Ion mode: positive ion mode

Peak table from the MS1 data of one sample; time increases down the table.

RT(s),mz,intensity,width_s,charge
151,443.197,3.1e3,3,-
151,361.868,2.7e3,1,-
151,165.981,2.5e3,4,-
151,586.825,1.2e4,2,2
151,169.046,7.3e3,118,-
151,667.357,5.5e3,2,2
151,423.485,4.7e3,2,2
151,404.198,4.5e3,3,3
151,675.283,4.0e3,2,2
151,293.192,3.8e3,2,2
151,601.763,3.6e3,2,2
151,579.781,3.6e3,2,2
151,298.039,3.6e3,2,-
151,176.554,3.5e3,286,-
151,241.999,3.1e3,3,-
151,218.974,3.0e3,5,-
152,489.686,1.1e4,2,2
152,470.714,9.7e3,2,2
152,664.293,4.0e3,2,2
152,672.275,3.7e3,3,2
152,940.416,3.3e3,2,-
152,551.955,2.7e3,2,3
152,503.689,2.6e3,2,-
152,279.092,7.1e3,32,-
152,326.794,6.2e3,2,-
152,448.522,5.9e3,3,3
152,481.701,3.9e3,3,-
152,426.648,3.7e3,2,2
152,486.765,3.4e3,3,-
152,486.517,2.9e3,4,-
152,402.163,2.6e3,2,-
152,488.282,2.5e3,2,-
152,402.414,2.4e3,2,-
152,392.676,1.1e4,2,2
152,361.197,8.6e3,2,2
152,392.927,8.4e3,2,-
152,535.879,4.5e3,2,3
152,517.909,4.2e3,2,3
152,258.133,3.6e3,3,-
152,776.353,2.8e3,2,2
